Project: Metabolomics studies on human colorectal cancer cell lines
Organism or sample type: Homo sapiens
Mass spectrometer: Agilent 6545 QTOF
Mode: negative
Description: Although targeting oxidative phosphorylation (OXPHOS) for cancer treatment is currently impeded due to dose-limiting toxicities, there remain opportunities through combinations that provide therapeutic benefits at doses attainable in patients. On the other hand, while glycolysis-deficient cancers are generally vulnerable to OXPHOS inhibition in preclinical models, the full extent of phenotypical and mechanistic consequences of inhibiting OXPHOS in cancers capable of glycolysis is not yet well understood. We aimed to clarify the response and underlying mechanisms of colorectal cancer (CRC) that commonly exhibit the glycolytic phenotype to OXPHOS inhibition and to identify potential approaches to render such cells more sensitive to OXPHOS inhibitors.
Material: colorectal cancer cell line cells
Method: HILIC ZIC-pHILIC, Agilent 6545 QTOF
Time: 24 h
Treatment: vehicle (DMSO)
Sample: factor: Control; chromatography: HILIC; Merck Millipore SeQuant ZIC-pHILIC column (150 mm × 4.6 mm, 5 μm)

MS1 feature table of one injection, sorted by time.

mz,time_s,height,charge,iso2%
335.043,1656,3.4e3,-,-
335.901,1656,2.5e3,-,-
718.809,1656,2.2e3,-,-
466.893,1657,7.0e3,-,-
487.878,1657,6.0e3,-,-
336.919,1657,3.8e3,-,-
396.887,1657,2.2e3,-,-
640.860,1657,4.0e3,-,-
642.831,1657,3.2e3,1,-
189.047,1657,2.1e3,-,-
411.111,1658,1.1e4,-,-
486.901,1658,1.1e4,-,-
469.943,1658,2.5e3,-,-
389.913,1659,3.1e3,-,-
426.580,1659,2.5e3,-,-
156.945,1659,4.5e3,-,-
390.912,1659,2.7e3,1,-
426.100,1659,2.6e3,2,-
196.909,1659,2.5e3,-,-
373.082,1659,2.4e3,-,-
412.113,1661,3.3e3,-,-
337.899,1661,2.2e3,-,-
188.109,1661,2.1e3,-,-
242.103,1662,2.6e3,-,-
487.902,1662,2.4e3,-,-
233.020,1663,5.2e3,-,-
146.040,1663,4.2e3,-,-
335.039,1663,3.2e3,2,-
418.098,1663,2.5e3,-,-
249.995,1663,2.4e3,-,-
488.876,1664,2.2e3,-,-
337.897,1664,2.4e3,-,-
336.919,1665,5.1e3,-,-
174.971,1665,4.4e3,-,-
188.093,1665,3.9e3,-,-
489.090,1665,2.6e3,-,-
451.078,1665,2.5e3,-,-
388.912,1666,9.5e3,-,-
396.887,1666,2.3e3,-,-
474.842,1666,3.4e3,-,-
199.954,1666,2.2e3,-,-
303.542,1667,2.3e3,-,-
334.544,1668,3.3e3,-,-
240.161,1668,2.9e3,-,-
418.098,1668,2.6e3,-,-
412.091,1669,7.2e3,-,-
344.062,1669,3.5e3,-,-
413.098,1669,3.2e3,-,-
414.874,1669,3.1e3,-,-
288.948,1670,4.2e3,-,-
238.127,1670,7.5e3,-,-
335.043,1671,2.7e3,-,-
249.994,1672,2.5e3,-,-
312.906,1672,2.3e3,-,-
426.082,1672,2.6e3,-,-
96.990,1673,4.3e3,-,-
414.877,1673,2.5e3,-,-
293.911,1673,2.3e3,-,-
417.095,1674,9.6e3,-,-
303.544,1674,2.7e3,-,-
437.088,1674,2.3e3,-,-
335.902,1674,2.2e3,-,-
240.155,1674,3.0e3,-,-
326.032,1674,2.8e3,-,-
306.097,1675,2.8e3,-,-
306.076,1676,5.6e3,-,-
238.146,1676,4.0e3,-,-
603.985,1676,2.1e3,-,-
120.053,1678,4.7e3,-,-
489.066,1678,4.4e3,-,-
335.038,1678,2.4e3,-,-
239.157,1679,9.7e3,-,-
156.960,1679,4.0e3,-,-
328.947,1680,2.1e3,-,-
344.065,1683,2.2e3,-,-
208.934,1684,2.8e3,-,-
96.990,1684,4.4e3,-,-
138.938,1684,2.9e3,-,-
828.989,1685,2.5e3,-,-
274.886,1686,3.8e3,-,-
234.940,1688,3.8e3,-,-
294.891,1689,4.8e3,-,-
234.923,1691,7.2e3,-,-
120.053,1693,4.9e3,-,-
258.940,1693,4.9e3,-,-
234.925,1695,7.7e3,-,-
417.095,1698,7.8e3,-,-
435.106,1698,4.7e3,-,-
155.962,1699,8.3e3,-,-
240.142,1700,3.3e3,-,-
257.925,1700,2.7e3,-,-
138.939,1701,2.7e3,-,-
96.990,1701,4.9e3,-,-
166.054,1702,4.4e3,-,-
169.098,1702,2.6e3,-,-
411.112,1703,5.3e3,1,-
336.918,1703,3.3e3,-,-
370.890,1709,2.6e3,-,-
240.155,1710,3.4e3,-,-
234.940,1711,5.4e3,-,-
138.936,1712,3.2e3,-,-
413.097,1712,2.1e3,-,-
310.922,1714,6.7e3,1,23
311.901,1714,3.3e3,-,-
156.960,1715,5.6e3,-,-
418.098,1715,2.4e3,-,-
96.990,1716,4.7e3,-,-
262.144,1720,2.9e3,-,-
166.070,1721,2.4e3,-,-
411.111,1722,6.4e3,-,-
313.930,1722,4.0e3,-,-
412.093,1722,3.1e3,-,-
171.012,1722,1.1e4,-,-
240.160,1722,1.0e4,-,-
116.942,1722,9.3e3,-,-
93.035,1722,9.0e3,-,-
176.912,1722,7.5e3,-,-
192.911,1722,6.8e3,-,-
441.126,1722,6.8e3,-,-
99.926,1722,5.0e3,-,-
93.047,1722,4.6e3,-,-
61.989,1722,4.0e3,-,-
192.927,1722,3.2e3,-,-
334.543,1722,3.1e3,-,-
286.932,1722,3.0e3,-,-
347.102,1722,2.4e3,-,-
90.010,1722,2.3e3,-,-
260.128,1722,2.3e3,-,-
188.981,1723,1.1e4,-,-
338.971,1723,1.1e4,-,-
223.188,1723,9.9e3,-,-
388.891,1723,9.8e3,-,-
288.995,1723,9.7e3,-,-
238.995,1723,9.4e3,-,-
467.139,1723,9.3e3,1,-
208.934,1723,9.1e3,-,-
350.859,1723,8.6e3,-,-
267.179,1723,8.0e3,-,-
361.999,1723,7.9e3,-,-
388.967,1723,6.9e3,-,-
286.911,1723,6.7e3,-,-
466.867,1723,6.7e3,-,-
131.006,1723,6.3e3,-,-
181.006,1723,6.2e3,-,-
293.196,1723,6.0e3,-,-
240.178,1723,5.4e3,-,-
188.997,1723,5.4e3,-,-
244.984,1723,5.1e3,-,-
338.992,1723,5.0e3,-,-
272.979,1723,4.9e3,-,-
200.985,1723,4.9e3,-,-
268.161,1723,4.9e3,-,-
273.902,1723,4.7e3,-,-
156.995,1723,4.4e3,-,-
208.951,1723,4.2e3,-,-
414.123,1723,4.1e3,-,-
178.993,1723,4.1e3,-,-
222.983,1723,4.0e3,-,-
199.006,1723,3.7e3,-,-
344.998,1723,3.7e3,-,-
210.930,1723,3.7e3,-,-
139.999,1723,3.6e3,-,-
128.997,1723,3.4e3,-,-
159.892,1723,3.4e3,-,-
92.996,1723,3.2e3,-,-
322.976,1723,3.2e3,-,-
426.079,1723,3.2e3,-,-
201.003,1723,2.6e3,-,-
442.123,1723,2.6e3,-,-
245.003,1723,2.5e3,-,-
428.836,1723,2.3e3,-,-
231.004,1724,9.1e3,-,-
281.002,1724,7.2e3,-,-
344.978,1724,6.8e3,-,-
294.981,1724,4.9e3,-,-
400.863,1724,4.6e3,-,-
244.984,1724,4.6e3,-,-
545.102,1724,3.7e3,-,-
376.855,1724,3.2e3,-,-
276.879,1724,2.8e3,-,-
777.779,1724,1.1e4,-,-
233.942,1724,1.1e4,-,-
640.831,1724,1.1e4,1,41
614.837,1724,1.1e4,1,37
752.783,1724,1.0e4,1,45
95.992,1724,1.0e4,-,-
648.816,1724,1.0e4,1,38
655.796,1724,1.0e4,-,-
413.822,1724,9.8e3,-,-
560.806,1724,9.6e3,1,38
432.884,1724,8.1e3,-,-
77.970,1724,8.1e3,-,-
606.852,1724,8.1e3,1,-
637.786,1724,7.8e3,-,-
770.794,1724,7.5e3,1,44
744.801,1724,7.2e3,1,47
491.855,1724,7.2e3,-,-
551.821,1724,7.2e3,-,-
516.854,1724,7.1e3,-,-
214.914,1724,7.1e3,-,-
